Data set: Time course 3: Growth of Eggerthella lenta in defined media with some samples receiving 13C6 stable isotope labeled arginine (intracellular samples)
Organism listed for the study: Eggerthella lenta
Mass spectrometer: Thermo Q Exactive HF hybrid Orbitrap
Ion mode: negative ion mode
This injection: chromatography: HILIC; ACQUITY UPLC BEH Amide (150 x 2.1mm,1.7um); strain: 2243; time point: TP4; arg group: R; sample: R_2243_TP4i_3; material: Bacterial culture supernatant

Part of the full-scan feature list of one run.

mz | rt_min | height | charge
191.0198 | 9.90 | 1.5e4 | -
111.0200 | 9.93 | 1.6e5 | -
595.0365 | 9.93 | 4.4e4 | -
358.9656 | 9.93 | 3.8e4 | -
338.9798 | 9.93 | 3.6e4 | -
456.9433 | 9.93 | 1.9e4 | -
189.9459 | 9.93 | 1.4e4 | -
195.9270 | 9.94 | 1.6e5 | -
97.9595 | 9.94 | 1.2e5 | -
261.8357 | 9.94 | 1.2e5 | -
176.9170 | 9.94 | 9.6e4 | -
314.8772 | 9.94 | 7.5e4 | -
90.9876 | 9.94 | 5.9e4 | -
336.8590 | 9.94 | 4.5e4 | -
79.9574 | 9.94 | 4.5e4 | -
251.8676 | 9.94 | 2.9e4 | -
174.9374 | 9.94 | 2.7e4 | -
198.9188 | 9.94 | 2.4e4 | -
316.8726 | 9.94 | 1.5e4 | -
145.9417 | 9.94 | 1.5e4 | -
260.8395 | 9.95 | 1.8e5 | 1
179.8826 | 9.95 | 1.4e5 | -
276.8423 | 9.95 | 8.2e4 | -
101.9338 | 9.95 | 7.3e4 | -
257.8453 | 9.95 | 6.4e4 | -
251.9039 | 9.95 | 4.1e4 | -
218.9052 | 9.95 | 3.4e4 | -
164.9476 | 9.95 | 2.7e4 | -
155.8657 | 9.95 | 2.3e4 | -
346.8240 | 9.95 | 2.0e4 | -
238.8885 | 9.95 | 2.0e4 | -
97.2294 | 9.95 | 1.8e4 | -
96.6920 | 9.95 | 1.8e4 | -
346.8142 | 9.95 | 1.6e4 | -
203.9369 | 9.95 | 1.5e4 | -
130.0509 | 9.96 | 1.5e5 | -
134.8946 | 9.96 | 1.2e5 | -
197.8855 | 9.96 | 6.5e4 | -
186.9340 | 9.96 | 4.2e4 | -
314.8864 | 9.96 | 3.7e4 | -
336.8688 | 9.96 | 2.8e4 | -
276.8518 | 9.96 | 2.4e4 | -
193.8983 | 9.96 | 1.9e4 | -
212.0189 | 9.96 | 1.7e4 | -
180.8827 | 9.96 | 1.6e4 | -
116.9958 | 9.96 | 1.5e4 | -
198.8807 | 9.96 | 1.4e4 | -
229.9373 | 9.98 | 1.7e5 | 1
216.9188 | 9.98 | 1.4e5 | -
111.0200 | 9.98 | 1.3e5 | -
233.9301 | 9.98 | 9.2e4 | -
99.9259 | 9.98 | 8.4e4 | -
294.8623 | 9.98 | 7.7e4 | -
188.9416 | 9.98 | 5.7e4 | -
153.8686 | 9.98 | 4.0e4 | -
98.9392 | 9.98 | 3.5e4 | -
215.8690 | 9.98 | 2.7e4 | -
217.8541 | 9.98 | 2.1e4 | -
102.9320 | 9.98 | 2.1e4 | -
171.9106 | 9.98 | 1.9e4 | -
149.9369 | 9.98 | 1.8e4 | -
142.9442 | 9.98 | 1.8e4 | -
116.9051 | 9.98 | 1.6e4 | -
143.0544 | 9.98 | 1.6e4 | -
143.9520 | 9.98 | 1.5e4 | -
249.9425 | 9.98 | 1.5e4 | -
135.8948 | 9.98 | 1.4e4 | -
212.9110 | 9.98 | 1.4e4 | -
128.0376 | 9.98 | 1.3e4 | -
186.9295 | 9.98 | 1.3e4 | -
363.8765 | 9.98 | 1.2e4 | -
161.9137 | 9.99 | 1.2e5 | -
216.8539 | 9.99 | 1.1e5 | -
314.8961 | 9.99 | 8.8e4 | -
145.9237 | 9.99 | 7.7e4 | -
259.8488 | 9.99 | 5.6e4 | -
181.9378 | 9.99 | 4.6e4 | -
185.9475 | 9.99 | 3.4e4 | -
412.8713 | 9.99 | 2.4e4 | -
157.9313 | 9.99 | 2.1e4 | -
91.0081 | 9.99 | 2.0e4 | -
111.9472 | 9.99 | 1.3e4 | -
296.8201 | 10.00 | 5.8e4 | -
179.8922 | 10.00 | 4.2e4 | -
136.8917 | 10.00 | 3.6e4 | -
316.8442 | 10.00 | 2.5e4 | -
336.8781 | 10.00 | 2.3e4 | -
115.8978 | 10.00 | 1.9e4 | -
292.9142 | 10.00 | 1.9e4 | -
238.9010 | 10.00 | 1.5e4 | -
117.9287 | 10.01 | 1.3e5 | -
134.8947 | 10.01 | 9.8e4 | -
565.0485 | 10.01 | 2.4e4 | -
162.9138 | 10.01 | 1.7e4 | -
189.9317 | 10.03 | 2.3e4 | -
231.8697 | 10.04 | 1.8e4 | -
142.9290 | 10.08 | 3.8e4 | -
116.9210 | 10.09 | 1.4e5 | -
96.9867 | 10.09 | 3.4e4 | -
115.9435 | 10.09 | 2.0e4 | -
78.9591 | 10.10 | 2.0e5 | -
130.0510 | 10.10 | 1.5e5 | -
176.9360 | 10.10 | 9.4e4 | -
314.9057 | 10.10 | 8.7e4 | -
248.9220 | 10.10 | 8.2e4 | -
213.8799 | 10.10 | 4.7e4 | -
90.9885 | 10.10 | 3.7e4 | -
212.1310 | 10.10 | 1.4e4 | -
216.9285 | 10.12 | 1.2e5 | -
194.9059 | 10.12 | 8.7e4 | -
292.9237 | 10.12 | 5.6e4 | -
412.8839 | 10.12 | 4.2e4 | -
159.9792 | 10.12 | 1.9e4 | -
434.8662 | 10.12 | 1.7e4 | -
115.8988 | 10.12 | 1.6e4 | -
262.9216 | 10.12 | 1.5e4 | -
532.8415 | 10.13 | 1.4e4 | -
414.8312 | 10.13 | 1.2e4 | -
102.0197 | 10.14 | 1.1e5 | 1
113.9263 | 10.14 | 6.4e4 | -
284.9161 | 10.14 | 3.0e4 | -
158.9786 | 10.16 | 1.5e5 | -
316.8537 | 10.16 | 3.9e4 | -
117.9191 | 10.16 | 3.6e4 | -
61.9798 | 10.16 | 2.4e4 | -
210.9501 | 10.16 | 2.0e4 | -
61.9975 | 10.17 | 2.8e4 | -
346.8433 | 10.17 | 1.6e4 | -
296.8719 | 10.17 | 1.3e4 | -
444.8205 | 10.17 | 1.3e4 | -
78.9591 | 10.18 | 1.7e5 | -
160.9761 | 10.18 | 2.3e4 | -
595.6646 | 10.20 | 5.9e4 | 2
160.9356 | 10.22 | 3.8e4 | -
130.0510 | 10.23 | 1.4e5 | -
102.0197 | 10.23 | 1.2e5 | -
117.9287 | 10.23 | 1.1e5 | -
215.8768 | 10.23 | 1.8e4 | -
177.9032 | 10.23 | 1.5e4 | -
96.9659 | 10.23 | 1.3e4 | -
118.0510 | 10.25 | 1.4e5 | -
336.8878 | 10.25 | 3.2e4 | -
301.9063 | 10.25 | 1.6e4 | -
195.9059 | 10.25 | 1.5e4 | -
117.0419 | 10.25 | 1.4e4 | -
236.8876 | 10.25 | 1.3e4 | -
91.0194 | 10.26 | 5.3e4 | -
91.0003 | 10.26 | 1.9e4 | -
117.9287 | 10.27 | 1.1e5 | -
201.9062 | 10.30 | 1.9e4 | -
212.0207 | 10.30 | 1.4e4 | -
96.9603 | 10.34 | 1.6e5 | -
61.9792 | 10.34 | 2.8e4 | -
111.0200 | 10.35 | 1.4e5 | -
96.9518 | 10.35 | 3.0e4 | -
116.9210 | 10.37 | 9.7e4 | -
90.9875 | 10.37 | 4.6e4 | -
61.9977 | 10.37 | 1.9e4 | -
96.9881 | 10.37 | 1.8e4 | -
118.0510 | 10.38 | 1.3e5 | -
115.9240 | 10.38 | 1.2e4 | -
89.0246 | 10.39 | 1.5e5 | -
90.9886 | 10.42 | 3.0e4 | -
61.9800 | 10.42 | 1.5e4 | -
111.0200 | 10.45 | 1.2e5 | -
91.0202 | 10.45 | 4.5e4 | -
243.9178 | 10.46 | 1.4e4 | -
91.0192 | 10.50 | 4.4e4 | -
111.0200 | 10.51 | 1.3e5 | -
175.9595 | 10.51 | 5.0e4 | -
248.9097 | 10.51 | 4.3e4 | -
294.9151 | 10.51 | 1.8e4 | -
208.9171 | 10.53 | 2.5e4 | -
330.8708 | 10.53 | 1.4e4 | -
223.9087 | 10.53 | 1.3e4 | -
226.9277 | 10.54 | 8.6e4 | -
163.8975 | 10.54 | 2.9e4 | -
96.9714 | 10.54 | 2.0e4 | -
91.0080 | 10.54 | 1.7e4 | -
146.9614 | 10.55 | 3.9e4 | -
278.8990 | 10.55 | 3.5e4 | -
310.8800 | 10.56 | 2.0e4 | -
174.9129 | 10.56 | 2.0e4 | -
176.9522 | 10.56 | 1.5e4 | -
130.0510 | 10.59 | 1.4e5 | -
118.0510 | 10.59 | 1.4e5 | -
242.9436 | 10.59 | 5.3e4 | -
304.9144 | 10.59 | 4.6e4 | -
372.9018 | 10.59 | 2.0e4 | -
346.8866 | 10.59 | 1.6e4 | -
176.9603 | 10.61 | 1.9e4 | -
175.0002 | 10.63 | 1.8e4 | -
378.8678 | 10.63 | 1.6e4 | -
300.8810 | 10.64 | 1.3e4 | -
91.0191 | 10.66 | 4.1e4 | -
320.8865 | 10.66 | 3.9e4 | -
326.8526 | 10.67 | 2.0e4 | -
111.0200 | 10.70 | 1.4e5 | -
119.0350 | 10.70 | 3.0e4 | -
174.9264 | 10.70 | 2.5e4 | -
